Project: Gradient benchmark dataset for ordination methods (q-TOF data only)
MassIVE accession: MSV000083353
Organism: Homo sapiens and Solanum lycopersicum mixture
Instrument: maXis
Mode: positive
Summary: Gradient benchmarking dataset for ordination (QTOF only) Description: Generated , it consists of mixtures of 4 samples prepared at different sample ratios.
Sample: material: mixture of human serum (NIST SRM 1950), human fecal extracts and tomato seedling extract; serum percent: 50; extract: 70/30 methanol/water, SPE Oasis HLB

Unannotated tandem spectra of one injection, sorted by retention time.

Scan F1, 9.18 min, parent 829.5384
m/z 573.4894 | 100; 519.2966 | 56; 567.5632 | 38; 566.5499 | 36; 663.3653 | 25; 333.2060 | 24; 551.2880 | 23; 107.0813 | 17; 184.0681 | 17; 552.2775 | 16; 98.9854 | 15; 173.1208 | 15; 133.1014 | 13; 421.1737 | 13.

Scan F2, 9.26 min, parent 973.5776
m/z 970.5757 | 100; 971.5892 | 51; 969.5737 | 37; 335.2686 | 37; 681.3453 | 34; 353.2658 | 26; 682.3540 | 22; 660.0051 | 19; 695.3366 | 17; 694.8563 | 16; 368.9818 | 16; 507.2614 | 15.

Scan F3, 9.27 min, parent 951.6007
m/z 335.2580 | 100; 219.1738 | 75; 609.4518 | 54; 275.2032 | 30; 349.2393 | 23; 610.4456 | 22; 336.2598 | 17; 220.1763 | 13; 135.1193 | 5; 350.2355 | 5; 257.1930 | 5; 133.0991 | 5; 293.2122 | 4; 611.4514 | 4; 131.0841 | 4; 201.1613 | 4; 229.1849 | 3; 276.2113 | 3; 203.1439 | 3; 145.0968 | 3; 121.1084 | 3; 544.4050 | 3.

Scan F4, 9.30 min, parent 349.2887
m/z 179.1426 | 100; 123.0788 | 23; 180.1479 | 15; 194.1691 | 8; 181.1538 | 7; 167.1398 | 7; 109.0648 | 7; 151.1105 | 6; 135.0776 | 5.

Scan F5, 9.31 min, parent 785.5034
m/z 184.0741 | 100; 491.2578 | 13; 535.2922 | 11; 275.2021 | 9; 492.2672 | 8; 185.0750 | 8; 335.2567 | 7; 219.1723 | 6; 507.2572 | 6; 186.0804 | 5; 137.0591 | 4; 109.1011 | 3; 147.1195 | 3; 275.0937 | 3; 782.5662 | 3; 243.2090 | 3; 239.0865 | 3; 247.2130 | 3; 221.1344 | 3; 508.2600 | 3; 609.4537 | 3; 543.9863 | 3.

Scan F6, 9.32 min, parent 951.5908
m/z 609.4538 | 100; 335.2561 | 78; 275.1994 | 75; 219.1759 | 57; 349.2397 | 45; 610.4593 | 29; 336.2599 | 27; 276.2065 | 17; 220.1793 | 11; 261.2220 | 6; 163.1499 | 6; 159.1150 | 6; 258.2012 | 6; 611.4469 | 6; 317.2440 | 6; 173.1324 | 5; 137.0956 | 5; 201.1258 | 5; 607.4454 | 5; 160.0166 | 5.

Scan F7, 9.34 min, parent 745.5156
m/z 307.2260 | 100; 259.2053 | 78; 583.4340 | 76; 333.2405 | 46; 241.1947 | 24; 584.4348 | 24; 175.1482 | 18; 147.1149 | 18; 231.2103 | 17; 145.0994 | 17; 161.1342 | 16; 121.1009 | 15; 335.2549 | 15; 135.1160 | 14; 305.2104 | 14; 131.0860 | 14; 133.0997 | 13; 260.2078 | 13; 213.1648 | 13; 565.4308 | 13; 199.1462 | 12; 231.1756 | 12.

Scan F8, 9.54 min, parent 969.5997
m/z 713.3246 | 100; 830.5059 | 90; 829.5068 | 73; 702.4513 | 57; 660.3770 | 56; 309.1074 | 56; 659.3631 | 55; 267.0751 | 51; 509.4103 | 51; 800.4734 | 51.

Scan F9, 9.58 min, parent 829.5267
m/z 519.2955 | 100; 551.2912 | 46; 573.4941 | 44; 333.2039 | 28; 566.5510 | 25; 184.0717 | 23; 520.2944 | 20; 521.3030 | 19; 552.2940 | 18; 335.2599 | 17; 731.4315 | 14; 239.2372 | 12; 313.2736 | 12; 261.2274 | 9; 663.3690 | 8; 497.3103 | 8; 507.4113 | 8; 667.4460 | 8; 339.1808 | 8; 334.2112 | 8; 567.5331 | 8; 691.4127 | 8.

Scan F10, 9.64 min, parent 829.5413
m/z 551.2840 | 100; 519.2942 | 72; 573.4920 | 47; 507.4018 | 38; 313.2773 | 34; 184.0715 | 31; 566.5444 | 30; 552.2977 | 29; 335.2534 | 19; 520.3029 | 18; 269.1805 | 16; 413.2162 | 13; 826.4873 | 13; 567.5428 | 13; 107.0870 | 12; 547.2469 | 12; 827.4990 | 12; 99.0452 | 11; 239.2316 | 11; 501.3990 | 11; 827.3947 | 11; 333.2123 | 11.

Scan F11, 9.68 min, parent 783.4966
m/z 184.0728 | 100; 185.0786 | 8; 491.2606 | 6; 533.2686 | 5; 146.9807 | 5; 519.2814 | 5; 310.2506 | 4; 721.4740 | 4; 780.5706 | 4; 597.4958 | 3; 147.1158 | 2; 781.5381 | 2; 313.2690 | 2; 598.4857 | 2; 307.2282 | 2; 306.2099 | 2; 492.2772 | 2; 186.0781 | 2; 335.2617 | 2.

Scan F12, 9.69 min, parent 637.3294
m/z 581.2416 | 100; 393.0894 | 46; 525.1786 | 45; 337.0254 | 30; 552.2719 | 24; 582.2480 | 21; 526.1812 | 12; 147.1192 | 9; 553.2692 | 8; 469.1194 | 8; 493.2605 | 7; 338.0314 | 7; 551.2676 | 7; 537.2415 | 6; 621.2789 | 6; 394.0875 | 6; 189.1648 | 5; 583.2445 | 5; 519.2438 | 5; 147.0961 | 5; 523.2444 | 4; 608.2501 | 4.

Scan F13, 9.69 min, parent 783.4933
m/z 184.0732 | 100; 491.2621 | 32; 507.2538 | 15; 519.3008 | 11; 185.0764 | 8; 533.2764 | 7; 315.1949 | 6; 508.2554 | 6; 781.5511 | 5; 492.2573 | 5; 146.9819 | 5; 335.2546 | 3; 597.4852 | 3; 598.4852 | 3; 219.1684 | 3; 307.2233 | 3; 780.5474 | 3; 111.0784 | 3; 305.2102 | 3; 780.4818 | 2; 520.2999 | 2; 493.2695 | 2.

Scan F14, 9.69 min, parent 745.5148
m/z 583.4332 | 100; 231.1755 | 81; 584.4360 | 64; 335.2540 | 59; 213.1615 | 46; 305.2152 | 32; 147.1176 | 32; 203.1823 | 29; 171.1169 | 28; 133.1002 | 24; 159.1181 | 22; 336.2607 | 20; 565.4182 | 18; 189.1669 | 15; 585.4443 | 15; 135.1161 | 14; 145.1019 | 14; 214.1662 | 14; 491.3846 | 13; 161.1329 | 12; 149.1296 | 12; 337.2726 | 12.

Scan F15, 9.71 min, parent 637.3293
m/z 581.2427 | 100; 337.0241 | 50; 393.0863 | 49; 525.1797 | 48; 582.2455 | 35; 526.1829 | 14; 239.0473 | 11; 147.1154 | 9; 469.1184 | 7; 552.2775 | 7; 394.0893 | 5; 338.0271 | 4; 583.2529 | 4; 470.1201 | 4; 295.1065 | 3; 527.1881 | 3; 189.1624 | 3; 260.9915 | 3; 449.1563 | 3; 553.2818 | 2; 227.0465 | 2; 283.1079 | 2.

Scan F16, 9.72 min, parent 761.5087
m/z 184.0727 | 100; 307.2268 | 24; 219.1741 | 20; 275.2021 | 9; 185.0756 | 8; 581.4170 | 7; 308.2317 | 4; 349.2371 | 3; 582.4203 | 3; 276.2024 | 3; 220.1782 | 2; 758.5663 | 2; 759.5671 | 2; 159.1163 | 2; 186.0747 | 1; 147.1149 | 1; 201.1591 | 1; 739.2632 | 1; 149.1313 | 1.

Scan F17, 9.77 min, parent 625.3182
m/z 622.0290 | 100; 623.0324 | 29; 540.0073 | 14; 477.9902 | 7; 623.2866 | 6; 558.0187 | 5; 475.9948 | 4; 393.9717 | 4; 591.2595 | 4; 541.0118 | 4; 455.9883 | 4; 331.9543 | 3; 531.2415 | 3; 415.9764 | 3; 549.2532 | 3; 413.9798 | 2; 559.2348 | 2; 592.2573 | 2; 351.9607 | 2; 532.2441 | 1; 456.9897 | 1; 478.9883 | 1.

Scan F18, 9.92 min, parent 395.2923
m/z 174.9889 | 100; 189.0054 | 78; 131.0000 | 39; 176.9863 | 36; 199.0247 | 33; 185.0100 | 33; 191.0014 | 29; 173.0115 | 28; 203.0221 | 26; 148.9624 | 22; 116.9830 | 19; 170.9956 | 18; 145.0143 | 18; 167.0343 | 16; 116.9721 | 15; 157.0137 | 15; 205.0173 | 14; 209.0836 | 13; 181.0506 | 13; 143.0002 | 12; 169.0142 | 12; 184.9824 | 12.

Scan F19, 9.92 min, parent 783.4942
m/z 184.0734 | 100; 505.2447 | 26; 519.2900 | 25; 146.9803 | 15; 287.1590 | 10; 597.4803 | 7; 780.5517 | 6; 598.4842 | 5; 722.4819 | 5; 721.4698 | 5; 520.3015 | 5; 491.2579 | 5; 576.5157 | 4; 506.2505 | 4; 723.4771 | 4; 781.5519 | 4; 575.5169 | 3; 338.2137 | 3; 356.1901 | 3; 475.1515 | 2; 311.2622 | 2; 107.0887 | 2.

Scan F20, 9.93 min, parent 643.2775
m/z 537.2243 | 100; 91.0539 | 47; 641.4081 | 45; 201.1304 | 31; 230.1706 | 29; 334.2654 | 27.

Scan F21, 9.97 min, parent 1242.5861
m/z 621.2726 | 100; 622.2763 | 46; 623.2753 | 12; 561.2480 | 4; 624.2876 | 4; 621.1746 | 3; 138.1418 | 2; 620.2545 | 2.

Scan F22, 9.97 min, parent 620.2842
m/z 540.0065 | 100; 477.9902 | 35; 558.0177 | 32; 561.2499 | 31; 475.9957 | 19; 393.9702 | 18; 455.9896 | 17; 413.9774 | 12; 415.9721 | 11; 331.9534 | 11; 593.2758 | 11; 541.0101 | 10; 562.2508 | 9; 533.2580 | 9; 351.9633 | 7; 289.9448 | 6; 457.9835 | 5; 395.9673 | 5; 353.9564 | 5; 287.9466 | 4; 478.9881 | 4; 290.9285 | 4.

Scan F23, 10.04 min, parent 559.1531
m/z 227.0382 | 100; 301.0580 | 72; 357.0659 | 66; 225.0530 | 66; 299.0627 | 53; 224.0603 | 35; 285.0161 | 33; 302.0614 | 30; 223.0610 | 29; 228.0392 | 28; 358.0656 | 26; 287.0127 | 24; 300.0739 | 24; 278.9691 | 20; 355.0733 | 20; 356.0823 | 20; 203.0401 | 20; 304.0236 | 19; 171.0261 | 19; 359.0513 | 19; 265.1981 | 19.

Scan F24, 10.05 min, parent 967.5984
m/z 827.4946 | 100; 711.3196 | 57; 659.3587 | 47; 827.4556 | 45; 828.4888 | 40; 411.0088 | 29.

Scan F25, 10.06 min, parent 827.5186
m/z 519.2940 | 100; 549.2658 | 90; 520.2979 | 31; 550.2731 | 29; 239.2395 | 14; 335.2615 | 12; 331.1825 | 11; 291.1969 | 10; 551.2856 | 9; 313.2728 | 9; 185.0426 | 8; 566.5590 | 8; 243.0832 | 8; 248.0442 | 7; 521.3061 | 7; 571.4922 | 7.

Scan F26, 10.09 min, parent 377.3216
m/z 179.1414 | 100; 180.1482 | 11; 123.0827 | 10; 331.2364 | 7; 331.2673 | 7; 275.2031 | 6.

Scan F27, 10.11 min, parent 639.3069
m/z 565.2413 | 100; 566.2452 | 40; 465.2256 | 19; 580.2627 | 17; 480.2475 | 16; 581.2733 | 8; 503.2448 | 8; 466.2275 | 7; 567.2401 | 7; 608.2661 | 7; 607.2546 | 7; 563.2390 | 5; 521.2739 | 4; 477.2677 | 4; 481.2501 | 3; 121.0995 | 3; 537.2799 | 3; 552.2728 | 3; 564.2245 | 3; 481.2800 | 3; 492.2284 | 3; 491.2394 | 3.

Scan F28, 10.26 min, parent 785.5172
m/z 184.0733 | 100; 491.2629 | 10; 783.4764 | 4; 185.0748 | 4; 124.9982 | 3; 535.2877 | 2; 86.0966 | 2; 314.2851 | 2; 621.2744 | 2; 114.0914 | 1; 123.0443 | 1; 347.2669 | 1; 292.2137 | 1; 782.5693 | 1.

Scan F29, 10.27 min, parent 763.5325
m/z 184.0726 | 100; 307.2275 | 38; 185.0768 | 29; 351.2508 | 13; 308.2287 | 8; 277.2170 | 7; 159.1186 | 6; 186.0774 | 6; 149.1343 | 6; 583.4274 | 5; 135.1143 | 5; 161.1318 | 5; 173.1316 | 4; 187.1471 | 4; 133.0981 | 4; 259.2088 | 4; 205.1585 | 4; 187.0775 | 4; 349.2405 | 3; 121.1006 | 3; 359.2652 | 3; 139.1137 | 3.

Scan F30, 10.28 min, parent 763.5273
m/z 184.0724 | 100; 307.2263 | 32; 185.0764 | 25; 186.0763 | 11; 259.2067 | 11; 308.2293 | 9; 351.2556 | 9; 277.2137 | 6; 426.2386 | 5; 583.4340 | 4; 149.1335 | 4; 179.1419 | 4; 121.1008 | 4; 145.0985 | 4; 186.1317 | 4; 584.4405 | 3; 241.2021 | 3; 215.1808 | 3; 97.0287 | 3; 161.1328 | 3; 159.1131 | 3; 93.0637 | 3.

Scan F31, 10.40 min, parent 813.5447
m/z 519.2950 | 100; 535.2902 | 56; 184.0713 | 42; 520.2901 | 18; 535.2579 | 16; 521.3019 | 16; 536.2906 | 14; 317.2109 | 14; 91.0406 | 12; 186.0783 | 12; 497.3113 | 10; 335.2608 | 8; 520.2444 | 7; 811.5002 | 7.

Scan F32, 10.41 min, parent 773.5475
m/z 335.2584 | 100; 611.4654 | 93; 259.2068 | 60; 333.2421 | 50; 612.4710 | 46; 241.1949 | 30; 336.2608 | 27; 161.1305 | 27; 147.1166 | 20; 261.2215 | 20; 145.1033 | 16; 173.1332 | 16; 135.1158 | 15; 121.0992 | 15; 159.1180 | 15; 260.2111 | 14; 133.1003 | 14; 334.2454 | 13; 593.4550 | 12; 171.1148 | 11; 175.1496 | 10; 109.1007 | 10.

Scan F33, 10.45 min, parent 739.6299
m/z 381.2974 | 100; 306.2777 | 29; 382.3013 | 24; 337.2737 | 10; 307.2820 | 6; 338.2733 | 5; 383.3052 | 3; 148.9973 | 3; 231.0173 | 3; 307.2571 | 2; 625.4076 | 2; 643.4510 | 2; 170.9970 | 2; 171.0339 | 2; 321.2060 | 2.

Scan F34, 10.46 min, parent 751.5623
m/z 313.2750 | 100; 259.2072 | 70; 333.2438 | 47; 241.1932 | 30; 260.2127 | 20; 314.2742 | 16; 147.1111 | 16; 161.1331 | 15; 231.2059 | 15; 334.2476 | 13; 171.1139 | 10; 199.1483 | 10; 145.0995 | 9; 231.1818 | 9; 184.0763 | 9; 159.1206 | 8; 133.1038 | 8; 315.2764 | 7; 187.1210 | 7; 519.4041 | 7; 497.4267 | 7; 275.1924 | 7.

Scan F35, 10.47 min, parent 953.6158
m/z 659.3604 | 100; 813.5010 | 76; 381.2982 | 44; 791.5261 | 37; 335.2537 | 33; 97.0227 | 31; 814.5072 | 28; 502.3390 | 25; 815.5432 | 25; 814.5490 | 25.

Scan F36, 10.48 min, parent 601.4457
m/z 221.1538 | 100; 165.0902 | 52; 203.1433 | 34; 340.2396 | 26; 440.2919 | 20; 145.0998 | 17; 352.2381 | 15; 222.1552 | 14; 157.1008 | 13; 163.1110 | 13; 299.1992 | 13; 181.1217 | 12; 183.1171 | 12; 287.2012 | 11; 247.1697 | 10; 147.0796 | 10; 427.2880 | 10; 313.2174 | 10; 325.2177 | 10; 234.1601 | 9; 171.1158 | 9; 159.1175 | 9.

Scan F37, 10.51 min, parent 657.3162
m/z 613.2971 | 100; 625.2669 | 97; 597.2706 | 89; 537.2447 | 83; 538.2551 | 74; 614.3054 | 72; 581.2763 | 68; 510.2633 | 63; 598.2720 | 55; 553.2794 | 52; 511.2690 | 50; 494.2624 | 34; 582.2800 | 29; 493.2555 | 28; 509.2565 | 27; 626.2668 | 24; 521.2593 | 24; 599.2770 | 21; 451.2123 | 20; 526.2935 | 19; 512.2687 | 18; 522.2642 | 17.

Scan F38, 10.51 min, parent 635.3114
m/z 575.2636 | 100; 576.2676 | 41; 607.2913 | 21; 547.2719 | 19; 607.2616 | 16; 487.2173 | 14; 475.2092 | 12; 577.2630 | 11; 473.1971 | 8; 622.0321 | 6; 548.2717 | 6; 533.2244 | 6; 175.1500 | 5; 529.2271 | 5; 487.1367 | 5; 578.2650 | 5; 608.2933 | 5; 476.1930 | 5; 633.4917 | 5; 474.2080 | 4; 147.1136 | 4; 548.2288 | 4.

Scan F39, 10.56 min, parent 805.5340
m/z 184.0740 | 100; 335.2608 | 63; 625.4484 | 21; 253.1414 | 18; 336.2681 | 16; 365.2320 | 14; 273.1914 | 12; 259.2102 | 11; 109.1037 | 11; 626.4523 | 10; 333.2403 | 9; 151.1120 | 9; 133.1011 | 8; 275.1902 | 8; 179.1413 | 7; 293.2040 | 7; 169.1201 | 6; 263.1920 | 6; 149.1315 | 6; 366.2405 | 6; 135.0791 | 6; 291.2005 | 6.

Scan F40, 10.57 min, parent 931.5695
m/z 653.3093 | 100; 681.3428 | 86; 347.0924 | 37; 654.3122 | 34; 769.4863 | 32; 682.3467 | 27; 653.2303 | 20; 313.2770 | 19; 683.3495 | 16; 770.4865 | 16; 929.5699 | 16; 259.0234 | 15; 308.2283 | 15.

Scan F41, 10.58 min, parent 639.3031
m/z 552.2739 | 100; 579.2606 | 70; 535.2695 | 61; 580.2677 | 44; 553.2758 | 42; 621.2681 | 33; 508.2788 | 29; 466.2341 | 24; 503.2396 | 24; 507.2777 | 23; 595.2874 | 23; 622.2752 | 19; 561.2538 | 19; 597.4161 | 18; 551.2657 | 18; 492.2159 | 16; 422.2514 | 14; 536.2809 | 13; 554.2806 | 13; 421.2370 | 13; 562.2563 | 13; 465.2245 | 13.

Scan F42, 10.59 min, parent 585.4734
m/z 121.1007 | 100; 173.1298 | 84; 133.1009 | 76; 149.1319 | 73; 213.1623 | 72; 261.2230 | 70; 307.2271 | 67; 215.1807 | 62; 145.1013 | 62; 107.0833 | 62; 567.4414 | 60; 131.0832 | 56; 335.2586 | 55; 119.0834 | 53; 171.1139 | 52; 159.1138 | 52; 135.1162 | 50; 187.1502 | 49; 95.0845 | 49; 185.1313 | 48; 161.1323 | 46; 109.0992 | 45.

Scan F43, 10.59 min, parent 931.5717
m/z 653.3116 | 100; 681.3471 | 55; 654.3161 | 45; 769.4835 | 22; 682.3470 | 21; 307.2253 | 16; 347.0957 | 14; 770.4910 | 13; 335.2556 | 8; 491.2529 | 8; 655.3163 | 7.

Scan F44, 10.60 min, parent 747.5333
m/z 307.2263 | 100; 335.2581 | 51; 259.2042 | 32; 585.4532 | 29; 173.1312 | 24; 135.1151 | 22; 261.2187 | 21; 121.1018 | 20; 159.1150 | 19; 215.1771 | 19; 233.1934 | 18; 313.2751 | 16; 308.2279 | 16; 105.0678 | 16; 147.1169 | 14; 145.1018 | 13; 336.2599 | 13; 149.1346 | 13; 567.4345 | 11; 133.0998 | 11; 184.0743 | 11; 131.0855 | 10.

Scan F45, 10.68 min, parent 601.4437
m/z 221.1530 | 100; 165.0916 | 66; 203.1432 | 30; 147.0812 | 19; 145.1002 | 18; 197.1315 | 18; 287.2004 | 17; 137.0957 | 17; 222.1549 | 17; 157.0998 | 16; 183.1135 | 16; 159.1169 | 15; 190.1314 | 13; 173.1307 | 13; 181.1218 | 12; 340.2370 | 12; 209.1317 | 11; 185.1333 | 11; 151.0751 | 11; 187.1489 | 11; 211.1510 | 10; 133.1000 | 10.

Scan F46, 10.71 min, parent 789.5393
m/z 335.2595 | 100; 219.1729 | 67; 275.1991 | 53; 184.0741 | 44; 336.2655 | 29; 609.4575 | 24; 220.1793 | 18; 610.4562 | 15; 787.1327 | 13; 185.0809 | 11; 276.2032 | 11; 105.0659 | 11; 133.1005 | 10; 131.0860 | 10; 349.2310 | 9; 186.0784 | 9; 611.4233 | 8; 201.1612 | 8; 261.1948 | 7; 165.1279 | 7; 159.1160 | 6; 109.0282 | 6.

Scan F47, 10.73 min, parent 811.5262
m/z 184.0733 | 100; 519.2920 | 59; 533.2704 | 34; 315.1922 | 18; 520.2961 | 15; 185.0743 | 12; 534.2771 | 11; 808.5429 | 11; 808.5004 | 7; 809.4681 | 6; 335.2596 | 5; 520.2518 | 5; 519.2117 | 5; 261.2202 | 5; 807.5247 | 5; 609.4148 | 5; 808.5953 | 5; 133.0960 | 4.

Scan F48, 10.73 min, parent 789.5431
m/z 219.1744 | 100; 335.2594 | 84; 275.2027 | 35; 609.4495 | 32; 336.2621 | 22; 349.2357 | 19; 184.0737 | 15; 220.1763 | 14; 610.4506 | 13; 133.1022 | 9; 787.1323 | 7; 276.2040 | 6; 203.1411 | 6; 119.0847 | 5; 105.0715 | 5; 261.2263 | 5; 257.1899 | 5; 350.2446 | 4; 145.0997 | 4; 135.1172 | 4; 93.0684 | 4; 107.0826 | 4.

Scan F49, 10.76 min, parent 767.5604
m/z 184.0736 | 100; 313.2727 | 35; 219.1723 | 28; 275.1992 | 25; 587.4646 | 20; 349.2397 | 7; 314.2801 | 6; 257.1921 | 6; 220.1750 | 6; 187.1104 | 6; 588.4567 | 6; 147.1154 | 5; 203.1420 | 5; 765.4467 | 5; 179.1437 | 5; 348.2267 | 5; 350.2359 | 4; 315.2818 | 4; 185.1396 | 4.

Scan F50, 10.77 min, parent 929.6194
m/z 219.1751 | 100; 587.4648 | 84; 275.2004 | 52; 313.2720 | 48; 588.4721 | 30; 587.4160 | 18; 349.2362 | 18; 133.0971 | 16; 350.2419 | 12; 184.0726 | 11; 220.1780 | 11; 314.2815 | 10; 589.4718 | 10; 811.4936 | 8; 293.2036 | 8; 257.1925 | 8; 171.1211 | 8; 276.2039 | 8; 313.2266 | 7; 157.1016 | 7; 179.1427 | 7; 758.5723 | 6.

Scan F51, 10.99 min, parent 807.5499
m/z 184.0729 | 100; 185.0784 | 9; 551.2808 | 6; 146.9848 | 5; 497.2932 | 4; 183.0669 | 4; 313.2707 | 3; 337.2813 | 3.

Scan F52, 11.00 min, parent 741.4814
m/z 306.2798 | 100; 491.2611 | 81; 629.4368 | 62; 337.2678 | 25; 307.2801 | 21; 492.2689 | 19; 147.1157 | 16; 304.2621 | 15; 630.4415 | 15; 184.0734 | 13; 373.2105 | 12; 631.4345 | 11; 337.2984 | 11; 243.0850 | 10; 193.1529 | 9; 137.0585 | 9.

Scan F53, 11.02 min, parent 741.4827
m/z 491.2627 | 100; 306.2791 | 36; 629.4434 | 27; 492.2634 | 27; 630.4421 | 15; 337.2758 | 13; 307.2301 | 12; 233.1888 | 10; 338.2808 | 8; 121.1006 | 7; 277.1795 | 7; 185.0383 | 6; 134.9816 | 6; 203.0530 | 6; 215.1802 | 6; 317.1664 | 5; 571.4725 | 5; 243.0828 | 5; 95.0857 | 5; 249.1852 | 5; 335.1798 | 5; 161.1296 | 5.

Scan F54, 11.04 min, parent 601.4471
m/z 221.1535 | 100; 165.0903 | 52; 203.1424 | 38; 163.1129 | 17; 157.1009 | 16; 147.0807 | 15; 133.1014 | 13; 222.1555 | 13; 197.1338 | 12; 145.1007 | 12; 207.1380 | 11; 340.2392 | 11; 105.0660 | 11; 299.2044 | 11; 286.1954 | 11; 171.1182 | 10; 159.1153 | 10; 247.1673 | 10; 107.0834 | 9; 185.1326 | 9; 181.1215 | 9; 183.1158 | 8.

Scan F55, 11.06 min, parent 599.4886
m/z 221.1550 | 100; 165.0903 | 60; 203.1434 | 40; 222.1605 | 20; 197.1340 | 18; 157.1005 | 17; 247.1659 | 16; 147.1162 | 15; 287.2003 | 15; 135.0794 | 15; 121.1019 | 15; 133.0986 | 14; 161.0968 | 14; 352.2392 | 14; 181.1239 | 13; 159.1189 | 13; 340.2408 | 13; 145.1043 | 13; 147.0814 | 13; 151.0753 | 13; 160.0889 | 12; 440.2909 | 12.

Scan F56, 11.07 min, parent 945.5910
m/z 667.3270 | 100; 681.3591 | 72; 313.2732 | 38; 585.4271 | 30; 721.4772 | 30; 202.0406 | 29; 682.3367 | 29; 803.5140 | 29.

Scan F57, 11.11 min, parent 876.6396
m/z 262.2521 | 100; 516.4828 | 29; 534.4824 | 22; 517.4814 | 18; 280.2623 | 14; 263.2532 | 12; 305.9751 | 9; 272.2595 | 8; 250.2491 | 8; 233.2270 | 7; 518.4931 | 7; 127.0407 | 7; 504.5047 | 5; 254.2416 | 5; 133.0936 | 5; 696.5555 | 4; 251.2548 | 4; 304.0002 | 3; 504.4676 | 3; 146.9839 | 3; 859.6127 | 3.

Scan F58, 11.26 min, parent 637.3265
m/z 559.2701 | 100; 619.2920 | 54; 560.2748 | 30; 620.2970 | 26; 587.2665 | 25; 588.2722 | 9; 549.2827 | 7; 473.2313 | 6; 578.2926 | 6; 561.2842 | 6; 605.2783 | 6; 503.2435 | 5; 499.2106 | 5; 459.2124 | 4; 531.2406 | 4; 621.2900 | 4; 514.2316 | 4; 504.2534 | 3; 485.2444 | 3; 550.2684 | 3; 513.2295 | 3; 422.2544 | 3.

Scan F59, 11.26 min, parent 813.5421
m/z 184.0709 | 100; 535.2845 | 81; 519.2867 | 65; 520.3018 | 50; 521.3125 | 48; 333.2513 | 25; 111.1157 | 18.

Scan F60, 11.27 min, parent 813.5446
m/z 519.2937 | 100; 535.2915 | 59; 184.0717 | 38; 520.2943 | 31; 317.2100 | 20; 536.2809 | 17; 521.3076 | 17; 161.1320 | 9; 91.0417 | 9; 151.1502 | 8; 185.0409 | 8; 203.0515 | 8; 338.2679 | 8; 755.5507 | 7; 173.1279 | 7; 95.0848 | 7; 97.0268 | 7; 185.0826 | 6; 341.3101 | 6; 810.5386 | 6; 109.0921 | 6; 209.0755 | 6.

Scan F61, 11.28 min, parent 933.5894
m/z 313.2844 | 100; 681.3439 | 90; 351.2643 | 54; 589.4818 | 53; 277.2175 | 52; 655.3635 | 43; 101.0117 | 36; 194.1112 | 34.

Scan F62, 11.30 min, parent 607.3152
m/z 547.2699 | 100; 548.2775 | 39; 461.2325 | 13; 549.2789 | 9; 460.2242 | 8; 459.2196 | 7; 579.2985 | 6; 505.2245 | 6; 578.2497 | 5; 575.2653 | 5; 447.2168 | 4; 519.2377 | 4; 462.2394 | 4; 579.2540 | 3; 473.2404 | 3; 520.2332 | 3; 506.2324 | 3; 487.2523 | 3; 580.2932 | 3; 434.2441 | 2; 492.2473 | 2; 515.2408 | 2.

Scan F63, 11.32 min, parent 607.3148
m/z 547.2699 | 100; 548.2739 | 37; 461.2338 | 11; 460.2263 | 11; 549.2764 | 7; 575.2643 | 6; 459.2169 | 6; 579.2955 | 5; 519.2396 | 5; 505.2245 | 5; 462.2367 | 4; 578.2517 | 3; 447.2182 | 3; 492.2505 | 3; 487.2473 | 3; 473.2353 | 3; 520.2448 | 2; 431.1897 | 2; 576.2673 | 2; 515.2451 | 2; 433.2401 | 2; 580.3009 | 2.
